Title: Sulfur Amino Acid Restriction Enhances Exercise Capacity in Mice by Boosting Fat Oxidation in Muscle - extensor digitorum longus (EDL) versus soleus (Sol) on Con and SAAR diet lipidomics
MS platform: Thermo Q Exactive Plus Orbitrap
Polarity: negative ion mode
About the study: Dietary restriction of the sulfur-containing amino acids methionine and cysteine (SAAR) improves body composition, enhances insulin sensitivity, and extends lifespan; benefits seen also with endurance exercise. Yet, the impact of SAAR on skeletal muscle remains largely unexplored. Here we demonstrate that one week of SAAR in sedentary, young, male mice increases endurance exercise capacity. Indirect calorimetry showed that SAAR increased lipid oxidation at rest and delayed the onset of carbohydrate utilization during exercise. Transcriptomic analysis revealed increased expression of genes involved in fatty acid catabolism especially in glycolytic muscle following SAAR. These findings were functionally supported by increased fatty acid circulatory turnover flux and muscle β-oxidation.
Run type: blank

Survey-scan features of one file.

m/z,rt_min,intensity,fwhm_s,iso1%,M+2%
232.976,5.58,3.6e6,40,6,-
230.980,5.58,2.3e5,37,-,-
231.979,5.58,1.6e5,56,-,-
222.028,5.58,1.3e5,23,-,-
226.932,5.58,8.9e4,25,-,-
221.061,5.58,8.8e4,16,-,-
236.977,5.60,7.8e4,29,-,-
215.010,5.63,1.1e5,41,-,-
221.852,5.63,8.9e4,23,-,-
219.855,5.63,6.8e4,25,-,-
201.802,5.68,1.7e5,72,-,-
299.866,5.68,1.7e5,63,-,-
265.850,5.68,1.1e5,60,-,-
269.838,5.68,9.8e4,63,-,-
263.853,5.71,1.6e5,60,-,-
297.869,6.04,1.6e5,66,-,-
477.234,6.04,1.1e5,23,24,-
436.206,6.06,2.3e5,39,-,-
242.176,6.09,1.8e6,12,15,1
298.943,6.09,1.1e5,45,-,-
403.018,6.09,7.2e4,12,-,-
405.015,6.09,5.9e4,13,-,-
201.150,6.16,8.2e4,16,-,-
221.082,6.19,5.9e4,22,-,-
477.214,6.26,8.9e4,27,28,-
317.831,6.29,1.3e5,264,13,-
260.816,6.29,6.0e4,145,-,-
256.822,6.31,1.9e5,152,-,-
253.827,6.31,1.7e5,148,-,-
299.187,6.34,1.6e5,53,17,-
217.850,6.34,8.5e4,157,-,-
213.150,6.36,7.6e5,19,13,-
315.834,6.36,1.7e5,267,-,-
461.204,6.39,1.4e5,16,23,-
255.823,6.41,2.7e6,152,-,-
257.819,6.41,2.6e6,155,-,-
219.846,6.41,1.3e6,165,-,-
259.816,6.41,8.8e5,155,-,-
493.230,6.41,2.2e5,12,24,-
258.819,6.41,1.8e5,149,-,-
261.813,6.41,1.2e5,149,-,-
297.823,6.41,1.2e5,145,-,-
221.843,6.44,8.1e5,173,-,-
491.250,6.44,5.9e4,22,-,-
229.145,6.49,2.0e5,41,13,-
535.276,6.49,9.5e4,13,30,-
299.820,6.51,8.1e4,134,-,-
209.155,6.53,2.0e5,15,17,-
223.840,6.53,1.5e5,165,-,-
253.145,6.53,1.1e5,37,17,-
215.165,6.56,2.4e5,13,12,-
269.176,6.58,9.4e4,79,17,-
453.169,6.61,1.2e5,39,25,31
325.202,6.61,7.4e4,63,-,-
281.176,6.63,1.0e5,63,17,-
273.063,6.63,7.7e4,79,-,-
297.171,6.63,6.4e4,79,-,-
325.166,6.66,6.6e4,77,-,-
297.047,6.71,6.3e4,15,-,-
270.208,6.73,1.3e5,12,18,-
313.203,6.76,6.2e4,57,-,-
477.250,6.78,1.2e6,26,28,5
243.160,6.78,4.8e5,19,14,-
453.205,6.78,9.8e4,25,26,27
224.166,6.78,6.8e4,18,-,-
283.192,6.81,3.1e5,55,19,-
251.129,6.81,6.5e4,53,-,-
285.063,6.81,6.0e4,53,-,-
223.029,6.83,2.9e6,10,2,10
239.060,6.83,6.9e5,10,-,-
224.028,6.83,4.0e5,10,8,7
301.202,6.83,1.1e5,35,21,-
240.059,6.83,8.5e4,10,-,-
241.057,6.83,7.6e4,10,-,-
229.181,6.85,1.6e5,16,17,-
327.218,6.85,1.1e5,64,-,-
719.345,6.90,1.6e5,12,51,-
225.150,6.90,8.9e4,73,-,-
223.134,6.93,1.9e5,34,14,-
715.486,6.93,1.4e5,19,39,-
315.218,6.93,7.9e4,23,17,-
422.328,6.95,1.0e5,12,31,-
237.150,6.97,6.9e4,50,-,-
525.250,7.00,1.3e6,17,35,7
501.205,7.00,1.6e5,16,32,25
297.207,7.00,7.9e4,51,-,-
339.218,7.00,7.3e4,36,-,-
343.213,7.00,7.1e4,57,-,-
416.022,7.02,2.0e6,22,10,4
309.171,7.02,8.3e5,16,19,-
227.165,7.02,3.2e5,39,14,-
257.176,7.02,2.7e5,19,16,-
341.234,7.02,2.0e5,16,22,-
460.029,7.02,7.8e4,19,-,-
441.286,7.02,6.6e4,26,-,-
399.276,7.02,6.4e4,41,-,-
283.138,7.02,6.1e4,19,-,-
239.129,7.05,2.0e5,33,17,-
295.155,7.05,6.5e4,75,-,-
773.528,7.05,6.2e4,13,43,-
279.160,7.07,2.6e5,23,-,-
239.165,7.07,7.5e4,55,-,-
243.197,7.12,2.2e5,13,16,-
375.179,7.12,1.3e5,20,21,-
207.139,7.14,8.2e5,29,14,-
401.302,7.14,4.6e5,15,23,4
343.260,7.14,9.6e4,13,24,-
329.234,7.14,9.1e4,72,-,-
307.159,7.14,7.5e4,17,-,-
293.176,7.17,3.6e6,20,18,-
236.106,7.17,9.6e5,20,13,-
221.155,7.17,5.7e5,23,17,-
454.018,7.17,2.2e5,20,20,89
311.223,7.17,2.0e5,45,17,-
235.134,7.17,1.5e5,25,-,-
220.147,7.17,1.5e5,22,-,-
253.181,7.17,1.0e5,26,-,-
309.154,7.17,7.6e4,20,-,-
235.171,7.17,7.2e4,22,-,-
458.011,7.17,6.5e4,19,-,-
265.148,7.19,3.8e6,15,13,4
355.249,7.19,8.3e4,39,-,-
350.126,7.19,7.3e4,16,-,-
347.151,7.19,6.5e4,15,-,-
255.197,7.22,9.7e5,13,18,-
313.239,7.22,2.3e5,51,21,-
297.153,7.24,3.4e6,16,18,5
379.156,7.24,1.1e5,15,20,-
327.254,7.24,8.0e4,15,25,-
323.223,7.24,6.1e4,17,-,-
567.261,7.24,5.9e4,12,29,-
207.103,7.26,1.7e5,33,-,-
271.192,7.26,1.6e5,23,16,-
300.255,7.26,7.5e4,19,-,-
241.181,7.31,2.2e5,57,16,-
257.212,7.31,1.2e5,20,21,-
431.338,7.31,8.1e4,12,27,-
251.166,7.34,2.4e5,12,17,-
343.249,7.34,9.2e4,19,-,-
321.174,7.34,8.6e4,13,-,-
701.334,7.36,1.9e5,10,45,11
369.265,7.36,7.0e4,44,29,-
293.140,7.36,6.8e4,23,-,-
329.270,7.36,6.7e4,13,-,-
285.207,7.39,6.2e5,64,18,-
489.250,7.39,1.5e5,15,31,-
263.129,7.39,1.3e5,20,-,-
495.216,7.39,9.4e4,15,29,30
353.201,7.41,4.2e5,12,19,6
279.164,7.41,3.7e5,15,13,-
325.239,7.41,2.3e5,13,23,-
485.279,7.41,8.8e4,12,-,-
357.265,7.41,7.8e4,16,29,-
275.169,7.41,7.5e4,15,-,-
323.169,7.41,7.3e4,22,-,-
529.305,7.41,6.0e4,12,-,-
311.169,7.43,8.1e6,16,19,5
249.150,7.43,4.4e5,19,18,-
397.227,7.43,2.6e5,13,21,-
441.253,7.43,1.7e5,12,21,-
314.078,7.43,1.3e5,9,-,-
396.146,7.43,1.2e5,15,22,-
299.027,7.43,1.1e5,10,-,-
369.127,7.43,8.1e4,16,-,-
506.204,7.43,6.4e4,10,-,-
421.227,7.46,4.1e6,13,22,4
313.079,7.46,6.3e5,9,-,-
297.047,7.46,5.7e5,9,-,-
393.172,7.46,2.5e5,16,24,-
287.223,7.46,1.2e5,28,17,-
298.046,7.46,1.0e5,9,-,-
503.230,7.46,9.7e4,15,26,-
315.075,7.46,9.4e4,9,-,-
299.044,7.46,8.0e4,9,-,-
218.877,7.46,6.4e4,262,-,-
309.207,7.46,5.9e4,60,-,-
216.881,7.48,1.2e5,254,-,-
459.231,7.48,6.7e4,15,34,-
761.392,7.51,2.1e5,10,53,15
299.223,7.51,1.2e5,34,22,-
391.286,7.51,1.1e5,9,32,-
339.254,7.51,7.5e4,17,-,-
433.141,7.56,2.7e5,28,25,-
383.281,7.56,1.8e5,15,23,-
323.190,7.56,1.6e5,13,16,-
210.077,7.56,8.5e4,19,-,-
519.297,7.56,8.0e4,13,28,-
335.188,7.56,6.5e4,15,-,-
271.228,7.60,2.9e5,47,20,-
355.286,7.60,1.3e5,19,22,-
337.185,7.60,6.1e4,19,-,-
283.228,7.63,8.0e4,79,-,-
543.216,7.63,7.2e4,12,41,31
293.179,7.65,1.2e6,13,16,4
277.145,7.65,3.0e5,15,18,-
367.216,7.65,8.7e4,12,-,-
325.185,7.68,8.0e6,15,20,4
407.188,7.68,2.6e5,16,22,-
383.143,7.68,7.9e4,15,22,39
353.270,7.68,6.5e4,39,25,-
429.334,7.70,1.8e5,9,21,-
410.162,7.70,1.1e5,15,-,-
809.391,7.70,6.7e4,10,55,-
489.191,7.70,6.2e4,15,30,-
388.156,7.73,9.5e5,10,26,4
315.254,7.73,1.3e5,20,20,-
587.266,7.77,1.3e5,13,38,-
233.155,7.80,1.0e6,16,16,1
567.297,7.80,2.0e5,12,36,9
239.067,7.80,1.7e5,19,12,-
337.206,7.82,3.1e5,13,15,-
313.182,7.82,8.2e4,10,24,-
247.171,7.82,7.3e4,16,22,-
297.244,7.85,6.4e5,10,19,-
277.181,7.85,3.6e5,13,19,-
385.296,7.85,6.2e4,36,25,-
339.200,7.92,5.1e6,16,21,4
381.232,7.92,2.1e5,12,20,-
424.178,7.92,7.6e4,16,22,-
553.281,7.94,2.4e5,13,36,7
327.254,7.94,2.0e5,12,19,-
421.204,7.94,1.9e5,16,21,-
425.258,7.94,1.3e5,12,24,-
469.284,7.94,7.3e4,12,26,-
291.161,7.94,6.5e4,19,-,-
367.286,7.97,1.0e5,13,32,-
430.354,7.97,9.5e4,16,27,-
296.223,7.97,8.5e4,12,17,-
311.260,7.99,1.2e5,10,23,-
631.470,7.99,7.7e4,12,39,-
553.876,7.99,6.9e4,13,-,-
683.324,7.99,6.7e4,10,38,-
476.339,8.02,2.2e5,10,28,-
479.313,8.02,8.6e4,10,31,-
267.197,8.02,7.3e4,62,19,-
634.445,8.02,7.0e4,12,41,-
269.213,8.04,6.4e5,61,-,-
343.170,8.07,2.0e5,10,26,-
417.211,8.07,1.5e5,21,24,-
615.298,8.07,1.0e5,10,42,-
341.270,8.09,8.6e4,10,20,-
519.297,8.09,7.9e4,12,36,-
743.381,8.14,1.2e5,11,48,11
425.328,8.14,8.3e4,13,19,-
433.067,8.19,1.0e5,9,33,18
353.216,8.19,9.8e4,18,24,-
373.046,8.19,7.9e4,11,32,13
321.211,8.22,3.0e5,12,19,-
221.155,8.29,2.7e5,15,16,-
803.439,8.32,8.2e4,10,43,-
250.145,8.34,1.3e6,12,15,1
457.365,8.37,1.5e5,10,28,-
223.029,8.42,1.3e6,10,3,10
299.259,8.42,3.4e5,15,18,-
239.060,8.42,3.0e5,10,-,-
295.228,8.42,2.2e5,19,18,-
224.028,8.42,1.6e5,10,8,-
497.093,8.42,8.2e4,7,37,48
473.283,8.44,3.4e5,13,32,6
249.150,8.49,1.9e5,13,16,-
235.171,8.49,7.1e4,12,18,-
339.291,8.54,3.9e5,11,21,-
428.338,8.54,1.7e5,11,24,-
369.301,8.62,1.2e5,12,24,-
341.270,8.67,7.3e4,12,22,-
264.161,8.69,6.7e4,20,-,-
353.307,8.74,7.0e4,12,27,-
213.186,8.77,2.8e5,20,-,-
269.213,8.84,7.3e5,12,17,-
349.242,8.92,1.8e5,14,19,-
388.156,8.94,6.4e4,11,24,-
223.029,9.04,7.8e5,9,3,8
224.028,9.04,1.0e5,10,-,-
239.060,9.07,2.1e5,9,-,-
571.112,9.07,8.7e4,9,49,71
313.079,9.07,7.4e4,9,-,-
297.047,9.07,6.0e4,9,-,-
271.228,9.09,3.4e5,13,18,-
485.312,9.09,1.7e5,16,30,-
225.186,9.19,1.9e5,11,15,-
755.653,9.32,1.2e5,12,52,13
381.338,9.37,3.1e5,10,27,-
219.176,9.37,1.1e5,15,15,-
775.622,9.39,7.7e5,10,52,14
751.577,9.39,3.1e5,10,49,36
778.596,9.39,2.7e5,10,54,17
461.313,9.39,2.0e5,13,27,-
299.223,9.39,6.4e4,12,19,-
875.583,9.39,6.3e4,12,66,29
411.348,9.42,9.6e4,10,27,-
427.355,9.42,7.0e4,10,28,-
299.202,9.57,7.6e5,10,20,2
487.328,9.64,1.0e6,15,30,5
463.284,9.64,2.7e5,15,26,26
490.303,9.64,1.8e5,15,28,-
239.202,9.69,2.5e5,10,19,-
465.306,9.74,2.2e5,43,30,-
555.475,9.74,6.5e4,10,31,-
427.307,9.76,7.9e4,18,30,-
223.029,9.79,1.5e5,12,-,-
313.079,9.79,1.5e5,10,-,-
672.150,9.79,1.0e5,10,63,40
645.131,9.79,9.7e4,10,60,71
297.047,9.79,8.6e4,10,-,-
227.202,9.81,2.3e6,10,15,1
309.205,9.81,8.2e4,10,18,-
733.566,9.86,1.1e5,17,58,-
757.611,9.88,2.7e5,13,46,-
760.587,9.88,1.5e5,13,45,-
597.401,9.93,6.0e4,20,41,-
739.657,10.03,1.4e7,8,49,13
715.613,10.03,7.4e6,10,45,34
839.618,10.03,3.4e6,11,60,33
725.641,10.03,5.1e5,8,44,12
837.623,10.03,1.7e5,7,47,-
679.635,10.03,1.5e5,7,59,-
819.649,10.03,1.5e5,8,48,-
821.660,10.03,1.5e5,7,52,-
786.638,10.03,1.1e5,7,-,-
842.474,10.03,8.5e4,6,-,-
840.478,10.03,7.6e4,7,-,-
991.810,10.03,6.6e4,7,-,-
743.279,10.03,6.6e4,11,-,-
742.631,10.05,1.2e7,10,47,12
683.594,10.05,3.9e5,11,51,12
793.627,10.05,2.8e5,11,49,14
811.587,10.05,2.2e5,13,57,-
659.550,10.05,2.1e5,13,61,43
299.259,10.05,1.6e5,28,18,-
277.217,10.05,1.4e5,14,21,-
783.557,10.05,8.2e4,13,37,-
739.013,10.05,7.1e4,8,-,-
741.983,10.05,6.3e4,7,-,-
686.569,10.07,3.3e5,10,35,-
699.599,10.10,5.3e5,13,-,-
789.635,10.10,2.9e5,11,53,-
775.619,10.10,2.6e5,17,-,-
761.909,10.10,1.7e5,10,-,-
758.939,10.10,1.6e5,10,-,-
997.763,10.10,1.5e5,13,-,-
734.927,10.10,1.1e5,10,-,-
861.450,10.10,1.1e5,15,-,-
817.583,10.10,1.0e5,13,-,-
701.607,10.10,8.8e4,11,-,-
773.607,10.10,8.0e4,14,71,-
481.426,10.10,7.9e4,7,-,-
787.619,10.10,7.6e4,11,-,-
784.619,10.10,7.4e4,10,36,-
865.631,10.10,6.6e4,8,-,-
866.634,10.10,6.4e4,8,-,-
762.600,10.12,4.2e7,13,48,13
759.626,10.12,3.9e7,14,51,14
735.581,10.12,2.5e7,14,48,36
859.587,10.12,1.0e7,14,63,22
745.610,10.12,1.4e6,13,54,16
813.596,10.12,1.1e6,13,55,16
831.555,10.12,6.4e5,14,58,21
857.593,10.12,5.7e5,13,50,-
301.217,10.12,3.5e5,15,22,-
965.758,10.12,2.3e5,13,77,29
862.442,10.12,2.1e5,15,58,42
791.612,10.12,1.6e5,13,37,-
821.640,10.12,1.4e5,8,-,-
941.829,10.12,1.3e5,8,62,-
790.605,10.12,1.1e5,10,-,-
955.842,10.12,1.1e5,10,-,-
511.436,10.12,9.1e4,14,24,-
831.644,10.12,8.5e4,10,-,-
788.620,10.12,7.4e4,11,-,-
817.628,10.12,7.3e4,11,80,-
817.539,10.14,2.4e5,14,52,-
923.631,10.14,2.1e5,10,45,-
736.217,10.14,1.5e5,10,-,-
834.602,10.14,1.4e5,11,48,-
761.298,10.14,1.2e5,10,-,-
764.276,10.14,1.2e5,10,-,-
993.790,10.14,9.2e4,11,66,-
305.023,10.14,6.0e4,130,-,-
241.217,10.17,1.9e6,11,16,-
860.448,10.17,2.7e5,15,-,-
700.605,10.17,2.6e5,14,-,-
806.607,10.17,2.3e5,17,67,-
761.944,10.17,1.6e5,6,-,-
758.975,10.17,1.3e5,10,53,-
953.828,10.17,1.2e5,8,45,-
998.768,10.17,1.1e5,11,-,-
778.592,10.17,9.7e4,24,-,-
793.585,10.17,9.4e4,15,67,89
387.026,10.17,9.2e4,349,-,-
803.651,10.17,5.9e4,13,-,-
779.587,10.19,1.9e5,15,72,42
835.505,10.19,8.8e4,18,69,71
823.622,10.19,6.7e4,14,-,-
253.217,10.21,3.5e6,11,17,-
242.176,10.21,2.2e5,13,16,-
335.220,10.21,1.0e5,11,-,-
232.925,10.21,7.5e4,99,-,-
499.364,10.24,6.8e4,10,-,-
218.876,10.24,6.5e4,44,-,-
453.395,10.33,1.3e5,11,33,-
